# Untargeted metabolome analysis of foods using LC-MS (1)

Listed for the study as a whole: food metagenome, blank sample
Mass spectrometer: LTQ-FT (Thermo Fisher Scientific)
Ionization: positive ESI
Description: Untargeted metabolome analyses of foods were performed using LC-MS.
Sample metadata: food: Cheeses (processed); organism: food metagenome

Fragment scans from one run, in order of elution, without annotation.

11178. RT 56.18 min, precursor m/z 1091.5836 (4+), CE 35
# mass/charge,abundance
1859.4529,5
1879.5250,9
1917.7123,10
1930.9896,4
1943.2975,6
1967.8671,12
1969.1310,10
1970.0021,4
1976.1193,54
1980.6051,12
1983.5969,7
1985.8842,60
1990.4301,100
1993.4695,10
1996.6379,4
1998.4169,6
1999.8494,5

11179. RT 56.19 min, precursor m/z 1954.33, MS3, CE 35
# mass/charge,abundance
1604.9500,5
1747.6541,8
1793.0039,7
1827.0122,18
1844.0176,7
1882.1584,7
1897.2163,5
1901.7034,16
1902.4165,8
1903.1309,12
1920.0234,5
1924.0740,10
1926.9839,10
1928.0667,18
1933.7136,5
1934.9333,100
1935.8777,73
1937.4773,38
1940.9524,34
1944.8755,5
1949.4211,30
1951.5659,69

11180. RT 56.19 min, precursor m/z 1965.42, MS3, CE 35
# mass/charge,abundance
1778.5308,6
1853.6355,100
1885.7102,6
1893.5649,4
1899.5891,6
1902.7251,5
1919.7644,4
1923.6555,26
1936.4792,5
1939.2881,26
1941.9653,5
1952.5405,20
1959.3484,38
1961.2815,23
1962.1819,4

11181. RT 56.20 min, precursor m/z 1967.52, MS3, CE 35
# mass/charge,abundance
1915.0222,11
1934.4131,100
1944.2625,10
1954.5054,14
1961.3218,14

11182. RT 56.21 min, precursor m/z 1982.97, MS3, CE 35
# mass/charge,abundance
1899.0483,5
1913.7385,22
1914.7590,5
1915.7009,9
1917.3276,6
1919.9951,9
1927.1797,5
1930.3547,100
1944.9006,8
1948.9783,8
1957.0422,13
1958.1643,9
1964.6448,20
1967.0874,4
1970.4216,97

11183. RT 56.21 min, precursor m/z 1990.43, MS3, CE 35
# mass/charge,abundance
1866.1194,13
1876.1672,10
1896.8608,61
1900.1404,5
1946.0569,60
1947.9963,64
1952.5896,5
1957.8469,7
1972.4167,75
1980.0925,5
1981.0935,13
1981.7732,9
1983.3960,10
1985.0610,100
1987.9070,4
1988.5645,18

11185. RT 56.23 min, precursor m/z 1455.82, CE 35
# mass/charge,abundance
439.1671,9
585.3909,13
758.0561,10
766.5316,15
772.3370,30
775.3335,21
879.1501,16
880.6864,32
889.8397,14
979.4189,59
984.2869,27
1051.5861,95
1058.8011,8
1060.6216,88
1091.4844,66
1211.6995,13
1250.2225,12
1274.8291,48
1289.3370,100
1306.8704,34
1314.7563,15
1384.1470,55
1393.3146,21
1411.7651,14
1420.6615,50
1427.8832,12
1439.0096,19

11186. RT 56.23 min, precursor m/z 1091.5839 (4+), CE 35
# mass/charge,abundance
1047.6040,8
1794.1434,13
1807.4813,6
1817.3827,10
1861.5641,10
1888.2146,24
1890.6971,13
1915.6388,6
1917.8132,5
1936.4045,18
1939.9148,10
1940.5853,7
1942.0759,70
1945.0725,6
1948.9840,7
1951.8722,32
1965.0529,6
1968.5208,6
1970.4431,12
1976.2369,10
1977.3835,27
1978.4054,13
1981.2107,8
1983.3855,8
1985.9686,11
1988.6926,8
1991.1652,54
1996.8416,100

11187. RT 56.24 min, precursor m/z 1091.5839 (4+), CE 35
# mass/charge,abundance
1904.2469,11
1923.6754,24
1931.3263,85
1958.7081,7
1966.0261,17
1967.2894,17
1971.9542,14
1976.3964,100
1977.0457,6
1985.0751,5
1988.7679,11
1992.5139,9
1993.8079,5
1999.2618,6

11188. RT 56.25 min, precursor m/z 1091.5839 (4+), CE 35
# mass/charge,abundance
1032.7842,6
1054.9249,20
1421.7572,5
1830.2911,4
1849.8601,7
1898.6581,7
1900.0847,5
1911.9901,7
1924.5212,5
1937.1511,6
1938.4000,10
1941.4548,5
1961.1052,5
1969.6471,56
1973.3444,7
1974.5895,5
1976.2826,8
1981.8822,15
1984.6605,100
1988.2872,10
1992.3529,4
1997.8561,16
1998.5812,50

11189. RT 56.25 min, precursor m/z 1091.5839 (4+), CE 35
# mass/charge,abundance
1925.8723,8
1944.8549,9
1949.5734,8
1953.1002,6
1954.7532,41
1958.6107,100
1964.5424,17
1976.1293,8
1982.4659,25
1983.4464,5
1986.0139,15
1988.0895,6
1990.1615,76
1992.9554,5
1998.5710,17

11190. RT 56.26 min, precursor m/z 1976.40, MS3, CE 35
# mass/charge,abundance
1800.9277,5
1841.8494,6
1844.5188,6
1871.9561,10
1879.3726,5
1884.3547,40
1885.3572,10
1890.5366,20
1897.8372,5
1921.9756,100
1923.6609,12
1926.0957,6
1928.7886,6
1935.8655,23
1936.5115,32
1945.4758,66
1950.3777,17
1951.1946,9
1955.6750,7
1958.2476,6
1961.0376,20
1963.9326,15
1967.3562,27
1971.1096,5
1972.3792,48

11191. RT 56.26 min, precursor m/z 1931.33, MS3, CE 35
# mass/charge,abundance
1370.3052,11
1658.8228,11
1732.7751,5
1778.9346,18
1787.4106,13
1801.4590,27
1811.4333,9
1821.7651,8
1836.2676,24
1838.2959,18
1843.9580,7
1847.0508,8
1862.2390,5
1864.6514,10
1868.3086,39
1872.8159,6
1877.1484,4
1889.6572,11
1890.9880,11
1896.8210,4
1914.1233,33
1914.8252,6
1916.2964,6
1920.4026,100
1921.7336,36
1924.6470,15
1928.4795,4
1929.7664,11

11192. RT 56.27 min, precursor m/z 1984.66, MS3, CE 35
# mass/charge,abundance
1850.9641,17
1860.6636,31
1875.4246,25
1882.0681,6
1916.2190,33
1919.7380,17
1922.0505,68
1932.1162,5
1941.2844,28
1948.4409,29
1953.0886,46
1957.1926,5
1968.0193,8
1972.2444,34
1973.3708,7
1974.5920,66
1975.6443,42
1977.8608,100
1979.9326,62
1982.0955,5

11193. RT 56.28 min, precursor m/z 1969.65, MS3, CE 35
# mass/charge,abundance
1826.8074,5
1858.2197,15
1896.9255,24
1898.9741,15
1906.9048,13
1910.0703,4
1911.9360,8
1923.0969,60
1932.2686,100
1932.9248,25
1934.4043,40
1942.8503,8
1945.5608,4
1947.3755,13
1951.2043,9
1953.9006,26
1956.2170,7
1958.7952,34
1967.9290,11

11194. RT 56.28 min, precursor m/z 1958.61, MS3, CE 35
# mass/charge,abundance
1775.5422,6
1836.2710,14
1865.5142,17
1892.2869,100
1900.1392,27
1902.3540,5
1904.3679,18
1905.3101,10
1906.7239,5
1909.5027,18
1920.8982,7
1923.1287,57
1929.8000,40
1931.6567,32
1932.7751,5
1936.2341,7
1942.1262,5
1943.4363,73
1952.4270,19

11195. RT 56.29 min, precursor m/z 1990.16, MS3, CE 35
# mass/charge,abundance
1740.2507,6
1846.5505,20
1855.8687,8
1885.3911,6
1892.4160,16
1918.3103,5
1921.9553,54
1924.3147,36
1927.9109,56
1932.6575,7
1933.9980,63
1936.9021,7
1944.4954,5
1945.4478,6
1948.9402,7
1951.9006,66
1960.6521,13
1961.9038,59
1965.4294,41
1972.5627,100
1978.7537,4
1981.4080,38
1984.3616,8
1985.6531,6

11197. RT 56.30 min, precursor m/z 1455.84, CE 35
# mass/charge,abundance
434.2550,48
470.1637,62
511.4633,58
586.3385,33
645.3999,59
652.2094,32
741.6108,44
862.4492,49
907.9958,100
979.1204,63
997.2745,19
1034.0765,38
1060.6401,53
1074.2395,38
1153.8546,35
1255.7927,15
1280.9460,70
1428.0616,18
1437.0076,21

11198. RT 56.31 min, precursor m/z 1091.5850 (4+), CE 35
# mass/charge,abundance
641.3986,7
935.6954,10
1054.4503,16
1055.0857,21
1057.7052,8
1103.6963,22
1139.3873,7
1242.4475,15
1855.1833,61
1877.2589,13
1935.6581,7
1936.8508,10
1937.5299,8
1946.8206,7
1947.6901,12
1963.5731,30
1966.7469,17
1968.1569,9
1971.0350,8
1974.3905,7
1978.5846,28
1980.3118,8
1982.0642,15
1984.2789,100
1984.9532,11
1986.8616,8
1989.6747,9
1997.7488,27

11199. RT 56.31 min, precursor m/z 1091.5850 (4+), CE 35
# mass/charge,abundance
1066.1094,9
1073.9875,12
1838.9044,7
1880.7494,6
1883.6361,10
1893.6516,11
1913.9846,15
1917.8479,17
1920.8552,37
1922.5375,30
1952.7366,25
1953.6174,34
1956.1586,86
1960.3049,31
1963.1637,100
1964.5481,12
1967.1823,79
1968.2257,9
1968.9384,10
1971.3969,10
1972.0902,91
1973.7483,70
1979.5936,28
1980.3097,88
1989.4739,11
1993.6969,6
1995.3660,13
1998.7927,8

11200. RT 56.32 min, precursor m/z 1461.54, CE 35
# mass/charge,abundance
677.4216,13
759.6418,13
783.3549,13
881.8411,20
899.5016,12
973.4550,11
975.2828,18
983.2473,11
984.0403,24
990.2571,43
1004.8842,15
1009.9111,24
1035.9912,25
1057.6382,11
1150.7651,15
1165.7603,14
1231.9146,13
1236.7198,15
1300.1111,29
1327.8057,17
1352.2090,27
1361.7029,27
1362.6847,43
1403.3350,100
1411.4650,12
1443.6681,62
1444.3528,56
1446.7346,25

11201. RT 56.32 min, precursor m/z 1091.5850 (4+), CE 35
# mass/charge,abundance
1930.5861,4
1953.2384,35
1963.3129,8
1968.3121,4
1977.6711,7
1978.5675,5
1982.3468,28
1984.4417,48
1985.3214,100
1987.7623,21
1991.1610,35
1995.0242,9
1997.8610,5
1998.9061,21

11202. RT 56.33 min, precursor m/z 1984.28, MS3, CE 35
# mass/charge,abundance
1233.9121,5
1812.6526,100
1833.3550,7
1845.6218,6
1850.7820,15
1889.1643,17
1890.6338,13
1896.9905,13
1900.2234,19
1908.7385,6
1915.3208,7
1921.3359,14
1922.5144,88
1925.6926,11
1938.2039,43
1945.7690,73
1955.3503,7
1959.7544,14
1961.4473,6
1962.7981,5
1963.6487,15
1964.7222,9
1966.1465,5
1970.9653,7
1974.0720,6
1978.2656,64
1980.4089,6
1981.8225,88

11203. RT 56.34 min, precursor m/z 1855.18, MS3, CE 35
# mass/charge,abundance
586.6016,34
884.2191,41
1443.1158,58
1620.3781,12
1679.5679,21
1717.6816,17
1753.0148,30
1792.9766,24
1826.8433,67
1839.0968,100
1852.9127,63

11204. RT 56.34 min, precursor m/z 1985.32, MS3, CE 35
# mass/charge,abundance
1812.1809,6
1818.9915,41
1877.2803,100
1883.4758,36
1897.5227,21
1911.6079,5
1930.8862,18
1951.5940,23
1953.1345,5
1956.4060,6
1970.6672,10
1973.4163,31
1979.5972,32
1982.8579,14

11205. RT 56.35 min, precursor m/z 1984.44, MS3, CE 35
# mass/charge,abundance
1821.2419,4
1884.3115,14
1909.0120,13
1913.6101,12
1914.8899,28
1923.4290,100
1930.1921,6
1933.1589,8
1934.8914,24
1935.9451,33
1951.6760,7
1954.1423,5
1960.6248,6
1969.7947,6
1972.3699,40
1974.3909,13
1976.0862,7
1979.5222,25

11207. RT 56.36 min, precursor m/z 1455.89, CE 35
# mass/charge,abundance
609.8409,7
634.9353,10
794.6949,36
821.3966,23
850.7168,34
869.4873,12
879.7083,26
909.9326,8
963.5039,24
978.6219,22
979.6962,12
1029.6829,17
1092.3384,100
1282.1537,17
1360.7135,24
1411.9150,17
1426.7682,57
1427.4252,49

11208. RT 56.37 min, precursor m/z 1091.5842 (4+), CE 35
# mass/charge,abundance
936.1320,5
1833.6176,22
1868.6217,10
1873.0785,36
1874.0055,34
1878.6617,17
1882.4075,5
1890.9330,8
1894.5135,8
1936.6819,7
1954.4962,40
1956.6438,21
1962.7654,18
1966.5280,8
1979.3552,4
1980.0143,16
1981.9325,5
1986.4598,6
1987.1882,9
1989.8263,100
1991.2025,19
1994.1112,5
1995.9792,6
1997.4093,21
1999.0966,57

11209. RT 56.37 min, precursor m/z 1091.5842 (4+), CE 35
# mass/charge,abundance
1757.8495,8
1837.8689,6
1878.3092,6
1893.6736,4
1903.0164,16
1915.7125,6
1928.3605,6
1935.2883,91
1937.7631,7
1944.8280,64
1945.6412,44
1946.3854,68
1956.9369,8
1960.7745,17
1964.1176,12
1975.0118,31
1976.5895,5
1977.3904,28
1980.1232,5
1994.2556,100
1995.6979,10
1998.3202,11
1999.9293,21

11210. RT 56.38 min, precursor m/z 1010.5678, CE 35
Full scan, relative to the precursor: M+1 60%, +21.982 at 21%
# mass/charge,abundance
585.7686,100
588.5564,23
603.3867,20
752.5831,13
877.4668,18
879.8033,27
898.7246,51
964.1597,15
993.8430,44

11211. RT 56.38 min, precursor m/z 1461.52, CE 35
# mass/charge,abundance
551.4576,9
677.7107,24
679.8099,17
719.8519,7
876.6705,19
898.5360,11
975.3849,64
1081.9885,30
1100.1722,36
1138.8101,38
1170.5420,19
1215.1389,58
1216.9279,53
1268.8804,39
1278.2458,8
1294.2727,45
1295.5381,88
1309.9622,44
1311.0144,13
1343.7671,22
1355.4001,40
1361.4797,100
1362.1428,15
1387.9368,81
1408.4017,67
1442.5082,58
1444.0978,40
1444.8910,24

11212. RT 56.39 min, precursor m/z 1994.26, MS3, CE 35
# mass/charge,abundance
1810.6599,13
1817.3223,27
1886.1133,10
1887.5574,13
1889.1846,5
1907.0991,7
1918.4575,11
1921.1760,6
1940.6636,6
1948.0137,12
1949.0610,7
1953.3958,10
1954.9731,5
1955.8425,75
1959.4465,13
1963.2329,5
1964.8435,10
1967.7417,5
1972.3704,22
1975.4375,27
1986.9749,100
1988.2805,4
1990.6641,8

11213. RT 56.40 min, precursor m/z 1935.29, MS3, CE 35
# mass/charge,abundance
1686.0945,4
1804.3223,5
1806.4824,5
1811.1223,10
1824.6628,15
1852.8108,5
1860.2568,17
1877.7219,100
1884.1497,14
1896.2781,5
1904.1736,21
1907.3552,8
1910.3162,14
1916.7664,63
1919.4587,8
1921.1780,17
1922.4705,33
1925.3088,4
1933.5842,28

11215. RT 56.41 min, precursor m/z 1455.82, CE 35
# mass/charge,abundance
681.2520,34
852.4712,35
885.1661,14
934.8494,15
961.4973,17
977.3844,31
987.3555,55
1023.4194,38
1032.6356,18
1057.7174,20
1058.7913,46
1060.5892,14
1068.5862,16
1135.4476,16
1211.7661,36
1263.0759,38
1269.0962,55
1278.9507,10
1279.8782,19
1280.8379,27
1289.0469,33
1305.8440,8
1359.1338,17
1360.7266,52
1367.5981,100
1400.4824,75
1417.3214,75
1433.2902,11

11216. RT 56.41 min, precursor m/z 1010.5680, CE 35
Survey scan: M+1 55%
# mass/charge,abundance
469.4290,5
474.2355,13
665.8683,26
799.4902,29
879.2926,100
905.8331,15
943.4730,8
992.2280,14

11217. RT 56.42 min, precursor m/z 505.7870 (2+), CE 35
# mass/charge,abundance
242.0685,5
338.0754,8
359.2726,10
426.2527,7
440.1497,13
466.2032,44
497.0286,8
527.2196,5
545.3223,67
652.4979,21
655.5096,8
673.4130,19
780.3391,15
879.4352,100
880.5088,5

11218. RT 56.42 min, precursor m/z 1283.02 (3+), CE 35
# mass/charge,abundance
1032.6099,57
1138.4922,15
1150.6787,17
1181.0135,32
1249.1804,10
1264.1292,16
1265.0078,12
1398.6195,11
1407.4137,100
1456.7101,15
1484.9067,13
1512.8505,29
1604.5450,12
1614.8258,13
1697.1254,19
1859.2836,20
1916.0232,14
1934.4008,13
1945.7488,27
1967.8944,18
1969.6539,14
1980.4889,16
1981.9327,11
1984.6433,20
1991.3287,15
1995.2133,24
1996.2899,25
1996.9503,12

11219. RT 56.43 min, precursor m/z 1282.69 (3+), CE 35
# mass/charge,abundance
1032.7050,39
1116.1544,19
1181.0864,8
1244.3911,7
1407.1876,37
1512.8070,19
1614.8400,19
1675.7953,12
1688.3336,7
1696.9113,10
1697.5328,8
1830.2073,7
1859.5197,12
1930.7899,7
1935.0082,14
1942.3959,10
1944.4343,100
1949.1276,20
1957.2006,12
1969.9207,18
1974.1067,49
1977.0922,12
1980.6298,13
1983.1263,20
1984.2670,7
1989.9742,29
1996.0736,7
1998.0773,8

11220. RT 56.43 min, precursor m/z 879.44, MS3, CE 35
# mass/charge,abundance
443.4365,12
466.3182,31
542.3129,5
589.6747,6
607.4658,4
624.3046,14
635.3167,5
652.4174,100
669.2706,9
749.3376,6
780.3250,15
851.3488,8
861.4715,29
862.4400,17

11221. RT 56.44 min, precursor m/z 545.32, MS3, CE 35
# mass/charge,abundance
158.8946,5
203.8459,4
298.1630,29
315.1538,100
413.5999,13
414.3346,89
528.3512,20

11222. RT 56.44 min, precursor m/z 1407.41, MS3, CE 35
# mass/charge,abundance
556.2189,18
583.3905,31
591.9866,15
738.7665,20
789.7397,22
816.4886,55
840.2538,18
848.4311,27
876.6553,62
904.4376,74
986.0743,93
1039.3733,63
1115.3550,30
1131.6925,40
1269.2883,40
1294.4578,28
1301.6188,21
1354.7476,41
1372.3845,70
1376.8181,47
1385.6233,20
1389.7010,100

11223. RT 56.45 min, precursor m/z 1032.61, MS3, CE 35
# mass/charge,abundance
296.0672,13
361.2278,19
448.4741,31
519.3717,26
520.7990,9
537.4417,21
590.4408,9
607.2463,16
620.6616,24
664.6030,8
672.4285,17
686.8894,10
702.4803,8
725.6891,35
816.2971,28
834.4469,93
837.0409,16
838.2750,23
905.3704,37
915.6174,13
933.9800,46
970.7555,27
988.9065,19
996.7667,26
997.5229,11
1004.8435,28
1014.5327,100
1015.7039,34

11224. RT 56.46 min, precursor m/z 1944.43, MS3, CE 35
# mass/charge,abundance
1820.2629,6
1831.8757,5
1850.9646,11
1885.7876,8
1896.6560,26
1904.1804,66
1909.0166,9
1913.6562,11
1918.5735,27
1921.4504,9
1923.9749,100

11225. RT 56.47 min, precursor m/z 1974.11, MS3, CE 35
# mass/charge,abundance
1859.2859,4
1919.5867,13
1923.1477,4
1932.4148,7
1947.2476,6
1952.5566,6
1965.1057,4
1971.0903,100

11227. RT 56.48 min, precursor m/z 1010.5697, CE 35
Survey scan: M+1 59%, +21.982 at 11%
# mass/charge,abundance
278.2114,10
436.1356,13
505.1327,25
638.0518,14
737.6619,29
780.7686,12
794.4171,40
799.6322,33
862.3143,13
863.3564,17
879.4407,100
882.4664,19
896.5535,21
913.6055,81
922.7601,29

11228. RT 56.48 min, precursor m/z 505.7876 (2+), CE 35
# mass/charge,abundance
338.0569,8
359.2325,10
384.5373,4
426.2394,7
440.2188,14
466.1602,36
482.8279,8
488.4693,5
496.8175,5
527.2872,4
545.3581,52
652.3356,29
673.4357,17
780.2499,11
862.3359,6
879.3870,100

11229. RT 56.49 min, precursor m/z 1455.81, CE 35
# mass/charge,abundance
736.5476,16
822.8589,32
847.7040,9
854.4094,14
977.6106,27
1057.5981,69
1060.3291,45
1081.5278,32
1107.1260,84
1196.2421,13
1211.6271,78
1280.8286,29
1291.3364,15
1291.9937,15
1347.5326,97
1360.5107,20
1380.9729,47
1396.9303,61
1411.7139,100
1423.9838,28
1438.8983,16
1440.3806,80

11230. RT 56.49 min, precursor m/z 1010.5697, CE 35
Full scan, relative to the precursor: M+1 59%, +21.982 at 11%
# mass/charge,abundance
879.9696,60
880.6385,100
940.1461,18
963.7915,9
967.9810,12

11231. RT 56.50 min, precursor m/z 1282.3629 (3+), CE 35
# mass/charge,abundance
1032.5839,84
1033.5908,21
1116.3751,38
1138.5319,22
1151.0007,14
1268.7682,20
1407.5236,96
1512.6876,45
1604.7667,23
1614.8319,40
1675.7031,32
1676.6913,17
1688.5126,13
1696.7172,25
1697.6842,50
1820.9524,30
1899.3707,92
1901.7672,17
1905.9329,13
1911.3146,14
1919.1067,14
1940.0419,26
1945.0852,23
1949.2418,43
1985.4572,57
1986.3561,100
1992.7828,24
1997.4675,21

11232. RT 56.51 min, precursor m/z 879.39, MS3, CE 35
# mass/charge,abundance
251.0224,4
466.3791,12
479.2054,5
514.4811,18
524.1723,10
589.5948,5
652.4671,100
655.2268,8
684.5985,9
780.2324,23
861.5156,20

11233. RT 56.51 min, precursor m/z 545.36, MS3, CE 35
# mass/charge,abundance
298.2281,26
315.0734,100
397.3824,5
414.2097,95
510.8185,5
528.1087,46
